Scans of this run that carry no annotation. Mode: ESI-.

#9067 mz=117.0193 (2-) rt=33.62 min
73.029 (999), 99.009 (97), 117.019 (230)

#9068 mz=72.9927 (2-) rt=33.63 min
51.279 (7), 52.147 (6), 53.540 (6), 55.298 (7), 56.632 (7), 56.903 (7), 57.768 (7), 60.309 (8), 61.459 (8), 63.230 (8), 66.929 (6), 70.045 (7), 71.177 (9), 72.993 (999), 77.423 (8), 81.255 (9)

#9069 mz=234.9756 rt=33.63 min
59.013 (999), 131.973 (93), 175.963 (72)

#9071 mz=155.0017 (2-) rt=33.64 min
54.183 (129), 54.440 (113), 54.957 (113), 57.647 (137), 57.956 (111), 59.013 (609), 59.828 (147), 63.279 (113), 64.547 (135), 66.351 (117), 72.993 (234), 76.572 (121), 77.199 (114), 77.822 (114), 78.091 (153), 78.288 (117), 84.031 (124), 90.218 (123), 93.805 (132), 111.057 (143), 111.463 (154), 112.652 (133), 114.117 (145), 124.777 (158), 128.168 (166), 131.027 (129), 140.071 (132), 165.742 (145), 172.958 (999)

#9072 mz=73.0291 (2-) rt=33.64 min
60.370 (8), 65.023 (9), 73.029 (999), 77.500 (10)

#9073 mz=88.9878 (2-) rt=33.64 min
50.621 (44), 59.013 (999), 60.993 (512), 75.752 (40), 85.453 (49), 88.988 (307), 101.790 (45)

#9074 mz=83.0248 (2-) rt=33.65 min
50.089 (34), 50.265 (34), 51.349 (31), 51.723 (34), 51.905 (33), 53.846 (35), 59.150 (38), 65.014 (80), 67.216 (42), 69.004 (53), 69.517 (46), 74.377 (46), 78.617 (39), 83.025 (999), 89.733 (44), 101.408 (45)

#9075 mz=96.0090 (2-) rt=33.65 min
51.526 (65), 51.539 (44), 52.019 (524), 53.310 (51), 53.595 (59), 54.602 (61), 57.339 (53), 68.014 (369), 77.969 (641), 78.959 (69), 87.613 (58), 96.009 (999), 97.727 (59), 103.552 (75), 104.243 (70)

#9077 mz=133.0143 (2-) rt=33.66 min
71.013 (368), 72.993 (104), 89.024 (73), 115.004 (999), 133.014 (409)

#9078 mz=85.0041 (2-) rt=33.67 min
52.090 (10), 57.993 (102), 57.994 (13), 59.153 (12), 59.467 (12), 74.152 (11), 81.730 (11), 85.004 (999), 89.002 (12), 89.856 (12)

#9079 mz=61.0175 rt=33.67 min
60.988 (79), 60.993 (45), 61.018 (999)

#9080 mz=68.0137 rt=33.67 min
50.003 (573), 68.014 (999)

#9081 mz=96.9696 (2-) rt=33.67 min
78.959 (999), 96.970 (196)

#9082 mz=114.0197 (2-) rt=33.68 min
52.019 (162), 72.993 (241), 96.009 (999), 114.020 (152)

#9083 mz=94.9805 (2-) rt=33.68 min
76.970 (999), 94.981 (557)

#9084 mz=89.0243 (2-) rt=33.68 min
50.635 (41), 59.013 (999), 60.993 (432), 78.173 (43), 79.921 (44), 80.793 (47), 89.024 (743), 95.208 (41), 101.628 (42), 101.994 (41)

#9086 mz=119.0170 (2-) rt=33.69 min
73.029 (34), 75.008 (60), 75.033 (26), 76.970 (422), 94.981 (142), 101.007 (22), 119.017 (999), 137.027 (31)

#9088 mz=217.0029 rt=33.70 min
59.013 (999), 174.993 (439), 217.003 (69)

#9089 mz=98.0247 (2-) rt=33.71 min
50.799 (5), 51.488 (6), 52.231 (5), 53.189 (6), 54.129 (6), 56.843 (5), 61.405 (6), 71.013 (6), 91.682 (8), 93.812 (6), 98.025 (999)

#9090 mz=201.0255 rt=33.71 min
59.013 (999), 157.036 (95), 159.015 (41), 201.026 (62)

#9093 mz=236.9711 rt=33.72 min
59.013 (949), 78.959 (84), 133.968 (115), 176.971 (190), 177.958 (56), 194.982 (999)

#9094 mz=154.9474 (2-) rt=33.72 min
50.498 (8), 50.774 (8), 55.783 (9), 59.013 (10), 69.230 (9), 69.531 (9), 69.651 (8), 71.154 (10), 72.993 (17), 76.970 (14), 78.285 (9), 84.045 (15), 86.831 (9), 111.239 (12), 151.519 (11), 154.947 (999), 166.604 (9), 172.958 (86)

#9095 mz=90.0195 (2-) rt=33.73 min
51.915 (676), 67.630 (819), 69.894 (678), 76.104 (697), 80.109 (681), 83.918 (851), 90.019 (999), 102.193 (947)

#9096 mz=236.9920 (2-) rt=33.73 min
59.013 (839), 78.959 (49), 133.968 (83), 176.971 (137), 177.958 (63), 194.982 (999)

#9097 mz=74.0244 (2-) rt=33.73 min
50.473 (24), 53.142 (28), 56.385 (25), 57.624 (25), 57.993 (485), 58.005 (204), 58.248 (26), 64.889 (30), 65.402 (27), 67.448 (27), 69.300 (28), 70.793 (25), 71.092 (26), 74.024 (999)

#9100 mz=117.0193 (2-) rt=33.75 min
73.029 (999), 99.009 (100), 117.019 (237)

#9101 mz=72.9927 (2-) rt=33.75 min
51.038 (7), 59.104 (8), 59.442 (8), 59.492 (7), 59.808 (9), 62.681 (7), 66.268 (8), 72.993 (999), 75.655 (7), 84.841 (8)

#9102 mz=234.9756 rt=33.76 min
59.013 (999), 131.973 (100), 175.963 (71)

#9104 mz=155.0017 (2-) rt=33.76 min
52.639 (110), 54.288 (99), 55.240 (103), 55.341 (147), 55.395 (132), 57.994 (121), 59.013 (916), 59.491 (124), 69.957 (131), 70.262 (120), 72.993 (217), 73.092 (129), 75.008 (145), 76.450 (117), 77.465 (122), 83.711 (121), 102.041 (125), 104.996 (116), 106.880 (145), 111.081 (156), 126.322 (134), 143.187 (136), 172.958 (999)

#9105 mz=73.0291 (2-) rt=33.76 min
55.451 (8), 55.995 (8), 58.236 (8), 60.633 (8), 66.657 (7), 66.802 (8), 70.815 (8), 71.077 (8), 73.029 (999), 75.519 (8), 82.943 (8), 83.376 (8), 84.390 (8), 87.595 (9)

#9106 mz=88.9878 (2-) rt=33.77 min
58.018 (40), 59.013 (999), 60.993 (613), 64.157 (52), 64.502 (53), 66.966 (46), 86.164 (46), 88.988 (456), 107.823 (50)

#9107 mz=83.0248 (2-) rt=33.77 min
61.935 (35), 65.014 (223), 65.222 (33), 65.685 (39), 66.172 (35), 67.855 (36), 68.820 (42), 68.822 (35), 80.449 (38), 83.025 (999), 92.072 (38), 101.598 (39)

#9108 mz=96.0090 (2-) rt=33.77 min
52.019 (449), 56.795 (52), 61.226 (46), 64.748 (46), 68.014 (131), 70.221 (56), 76.023 (47), 77.716 (46), 77.969 (578), 84.674 (57), 88.704 (59), 91.623 (52), 96.009 (999), 103.090 (51)

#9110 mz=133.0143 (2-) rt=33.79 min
71.013 (423), 72.993 (110), 89.024 (64), 115.004 (999), 133.014 (461)

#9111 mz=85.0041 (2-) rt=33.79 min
56.424 (11), 57.993 (97), 73.513 (10), 85.004 (999), 96.267 (14), 102.071 (10), 102.441 (11)

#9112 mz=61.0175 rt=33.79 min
60.988 (73), 60.993 (35), 61.018 (999)

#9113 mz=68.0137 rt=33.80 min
50.003 (582), 68.014 (999)

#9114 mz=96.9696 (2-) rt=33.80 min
78.959 (999), 96.970 (194)

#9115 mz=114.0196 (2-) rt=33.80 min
52.019 (149), 72.009 (49), 72.993 (364), 96.009 (999), 114.020 (155)

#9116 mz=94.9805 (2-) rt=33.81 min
76.970 (999), 94.981 (556)

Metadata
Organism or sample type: Mus musculus
Acquired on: Thermo Exactive Plus Orbitrap
Preparation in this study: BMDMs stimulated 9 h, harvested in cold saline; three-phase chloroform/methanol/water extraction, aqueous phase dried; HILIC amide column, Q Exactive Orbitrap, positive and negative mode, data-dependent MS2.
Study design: Mouse bone marrow-derived macrophages were stimulated with LPS, cystine starvation, or both to study a lytic cell death driven by innate immune signaling and metabolic disruption. Polar metabolites were profiled by untargeted HILIC LC-MS in positive and negative modes.
Treatment: cystine starvation plus LPS
Method: HILIC, negative mode
Time: 9 h
Material: bone marrow-derived macrophages
Genotype: wild type
Project: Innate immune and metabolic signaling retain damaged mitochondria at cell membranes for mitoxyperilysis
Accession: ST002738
